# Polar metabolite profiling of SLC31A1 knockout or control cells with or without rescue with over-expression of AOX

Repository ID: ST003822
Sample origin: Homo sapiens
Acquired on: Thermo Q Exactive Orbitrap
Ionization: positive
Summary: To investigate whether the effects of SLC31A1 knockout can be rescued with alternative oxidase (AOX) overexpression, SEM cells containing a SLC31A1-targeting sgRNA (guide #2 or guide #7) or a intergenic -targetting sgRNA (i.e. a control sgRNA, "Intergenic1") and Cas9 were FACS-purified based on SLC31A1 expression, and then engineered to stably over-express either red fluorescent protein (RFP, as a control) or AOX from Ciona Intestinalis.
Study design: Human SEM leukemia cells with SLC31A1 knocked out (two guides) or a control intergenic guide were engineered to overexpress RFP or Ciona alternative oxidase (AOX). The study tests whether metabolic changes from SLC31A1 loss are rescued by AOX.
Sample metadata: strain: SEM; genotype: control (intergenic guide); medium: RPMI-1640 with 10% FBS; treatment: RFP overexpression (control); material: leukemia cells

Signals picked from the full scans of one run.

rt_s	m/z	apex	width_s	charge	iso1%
847	175.119	4.1e7	20	1	7
847	185.127	1.3e7	25	-	-
847	171.149	1.0e6	19	-	-
847	176.116	5.5e5	26	1	8
847	158.092	5.2e5	22	1	7
849	184.124	5.5e5	25	-	-
858	74.096	4.8e5	284	-	-
860	171.149	1.0e6	17	-	-
875	171.149	9.9e5	25	-	-
875	83.060	4.9e5	262	-	-
930	171.149	9.3e5	50	-	-
960	171.149	9.5e5	17	-	-
974	164.103	1.0e6	22	-	-
985	164.103	1.3e6	9	-	-
985	171.149	9.3e5	64	-	-
985	176.103	6.0e5	31	1	6
1005	164.103	2.1e6	20	-	-
1011	128.954	5.4e5	108	-	-
1014	164.103	2.4e6	11	-	-
1016	165.087	9.2e5	11	-	-
1021	164.103	2.3e6	23	-	-
1027	165.087	2.8e6	11	-	-
1027	128.954	7.4e5	16	-	-
1041	165.087	4.9e6	20	1	6
1047	128.954	1.3e6	20	-	-
1055	168.946	8.9e5	6	-	-
1061	171.149	1.0e6	150	-	-
1070	128.957	2.7e6	29	-	-
1070	128.915	1.0e6	7	-	-
1072	687.796	5.3e5	20	-	-
1073	811.798	1.0e6	22	-	-
1073	128.961	5.7e5	31	-	-
1073	866.752	4.8e5	22	-	-
1073	645.807	4.5e5	19	-	-
1074	614.806	3.9e6	22	-	-
1074	235.921	2.7e6	29	-	-
1074	128.948	2.5e6	13	-	-
1074	720.770	1.8e6	22	-	-
1074	236.922	1.5e6	28	-	-
1074	276.914	1.4e6	29	-	-
1074	274.935	1.3e6	31	-	-
1074	128.960	1.1e6	28	-	-
1074	209.973	6.8e5	28	-	-
1074	128.945	5.5e5	13	-	-
1074	633.847	4.5e5	22	-	-
1074	356.912	4.2e5	25	-	-
1076	340.881	5.4e7	26	-	-
1076	508.846	5.4e6	25	1	7
1076	654.826	5.4e6	23	1	11
1076	764.730	1.3e6	20	-	-
1076	128.992	1.2e6	9	-	-
1076	769.804	1.2e6	19	-	-
1076	853.785	1.1e6	19	-	-
1076	979.761	8.6e5	16	1	26
1076	842.794	8.3e5	18	-	-
1076	665.818	8.0e5	20	-	-
1076	274.895	6.9e5	26	-	-
1076	875.768	6.8e5	16	-	-
1076	674.831	6.3e5	20	-	-
1076	581.836	6.3e5	19	-	-
1076	234.927	6.1e5	26	-	-
1076	718.797	5.8e5	19	-	-
1076	802.778	5.3e5	20	-	-
1076	656.798	5.2e5	10	-	-
1076	274.925	5.0e5	10	-	-
1076	678.764	4.4e5	20	-	-
1076	603.819	4.3e5	18	-	-
1077	168.946	4.1e7	31	-	-
1077	380.873	3.3e7	26	1	4
1077	446.845	2.2e7	25	1	5
1077	486.838	1.1e7	25	-	-
1077	592.827	4.5e6	25	-	-
1077	636.789	3.5e6	23	1	10
1077	698.787	3.3e6	22	1	12
1077	420.866	2.1e6	22	-	-
1077	782.768	1.9e6	22	1	11
1077	358.892	1.8e6	28	-	-
1077	864.777	1.1e6	19	-	-
1077	895.780	1.1e6	20	1	24
1077	605.791	8.7e5	22	-	-
1077	169.980	7.8e5	28	-	-
1077	707.806	7.5e5	22	-	-
1077	791.787	7.3e5	20	-	-
1077	950.731	6.7e5	20	-	-
1077	499.827	5.3e5	15	-	-
1077	910.717	4.8e5	22	-	-
1077	398.883	4.8e5	25	-	-
1077	594.801	4.8e5	13	-	-
1077	250.949	4.3e5	26	-	-
1079	128.953	3.4e8	31	1	1
1079	234.918	1.1e8	29	-	-
1079	274.910	9.4e7	29	1	3
1079	424.863	1.1e7	25	1	5
1079	552.811	1.0e7	23	1	7
1079	464.881	7.1e6	25	1	6
1079	530.829	4.6e6	22	-	-
1079	676.804	4.3e6	23	1	12
1079	314.902	3.7e6	26	1	4
1079	212.936	3.3e6	29	-	-
1079	906.771	2.8e6	22	1	18
1079	354.894	1.4e6	25	-	-
1079	358.917	1.2e6	29	-	-
1079	826.735	1.1e6	20	-	-
1079	937.773	8.6e5	20	1	25
1079	316.920	8.0e5	23	-	-
1079	954.677	7.9e5	15	-	-
1079	749.794	7.8e5	18	-	-
1079	833.781	7.7e5	22	-	-
1079	634.815	7.2e5	16	-	-
1079	643.835	5.8e5	18	-	-
1079	488.842	4.8e5	23	-	-
1079	84.963	4.6e5	13	-	-
1080	318.899	1.6e7	29	1	4
1080	402.881	1.1e7	26	1	6
1080	296.917	1.0e7	29	1	4
1080	570.845	5.9e6	25	1	10
1080	526.883	5.3e6	26	1	12
1080	548.866	5.3e6	25	1	7
1080	252.928	4.7e6	31	-	-
1080	716.825	4.5e6	22	1	12
1080	884.788	3.0e6	20	1	16
1080	694.841	2.6e6	22	1	11
1080	610.860	2.2e6	25	-	-
1080	341.884	2.1e6	28	-	-
1080	778.823	1.5e6	20	-	-
1080	727.816	1.1e6	18	-	-
1080	685.823	1.1e6	19	-	-
1080	342.885	1.1e6	25	-	-
1080	698.760	9.4e5	23	-	-
1080	862.805	8.2e5	13	-	-
1080	926.781	8.0e5	10	-	-
1080	696.815	8.0e5	25	-	-
1080	946.786	7.8e5	12	-	-
1080	105.042	6.7e5	28	-	-
1080	948.758	6.6e5	23	-	-
1080	442.900	6.4e5	23	-	-
1080	625.782	6.2e5	20	-	-
1080	917.765	5.9e5	18	-	-
1080	82.026	5.9e5	28	-	-
1080	612.833	5.8e5	18	-	-
1080	541.820	5.0e5	23	-	-
1080	170.950	4.6e5	25	-	-
1080	572.803	4.4e5	19	-	-
1080	106.972	4.3e5	32	-	-
1080	601.846	4.2e5	19	-	-
1082	208.938	7.9e6	31	-	-
1082	486.864	7.1e6	25	1	7
1082	380.899	5.4e6	26	1	5
1082	632.843	4.9e6	25	-	-
1082	738.808	3.4e6	23	1	10
1082	800.806	3.1e6	20	1	17
1082	822.790	2.8e6	22	-	-
1082	968.770	2.3e6	22	1	22
1082	760.785	1.7e6	23	-	-
1082	758.812	8.0e5	16	-	-
1083	658.771	3.6e6	22	-	-
1083	592.801	3.6e6	22	-	-
1083	990.753	1.6e6	22	-	-
1083	804.753	1.3e6	23	-	-
1083	928.755	1.2e6	23	1	15
1083	844.767	9.4e5	22	-	-
1083	780.796	9.3e5	18	-	-
1083	234.930	8.1e5	28	-	-
1083	382.877	6.9e5	25	-	-
1083	487.841	6.4e5	22	-	-
1083	959.750	5.9e5	16	-	-
1083	104.008	5.7e5	29	-	-
1083	932.700	5.2e5	20	-	-
1085	128.958	2.5e6	31	-	-
1085	742.753	7.7e5	25	-	-
1085	623.824	7.4e5	19	-	-
1086	128.993	1.0e6	18	-	-
1086	234.908	6.2e5	29	-	-
1086	128.963	4.7e5	26	-	-
1088	169.949	5.6e5	29	-	-
1098	78.956	8.3e5	6	-	-
1099	462.819	1.1e6	15	-	-
1099	568.782	5.1e5	13	-	-
1101	356.855	3.3e6	16	1	3
1101	396.847	2.0e6	15	1	6
1101	440.837	5.9e5	15	-	-
1101	502.812	5.9e5	15	-	-
1102	290.884	6.3e6	18	1	3
1102	334.873	1.2e6	18	-	-
1102	480.856	5.1e5	15	-	-
1102	94.929	4.2e5	6	-	-
1104	250.892	8.8e6	18	1	2
1104	418.855	7.1e5	16	1	6
1104	268.902	5.6e5	20	-	-
1105	144.927	3.6e7	12	1	1
1105	184.920	4.4e6	24	1	1
1105	224.912	7.8e5	20	-	-
1105	312.891	6.5e5	20	-	-
1105	478.793	6.4e5	18	-	-
1107	78.956	3.2e6	12	-	-
1107	372.828	1.4e6	23	1	4
1107	412.821	9.5e5	20	1	3
1107	228.910	4.5e5	21	-	-
1108	306.857	2.7e6	23	1	2
1108	350.847	5.8e5	21	1	4
1110	266.865	4.2e6	21	1	2
1110	428.795	4.3e5	21	-	-
1111	200.894	2.0e6	23	-	-
1111	388.803	6.1e5	20	-	-
1113	160.901	1.6e7	21	1	1
1113	282.839	1.5e6	18	1	3
1113	322.831	1.0e6	20	1	3
1114	176.875	2.6e6	17	-	-
1114	94.930	1.5e6	20	-	-
1114	178.873	5.7e5	17	-	-
1114	216.868	4.2e5	18	-	-
1172	160.901	8.3e5	17	-	-
1184	160.901	6.0e5	16	-	-
1195	144.927	1.2e6	8	-	-
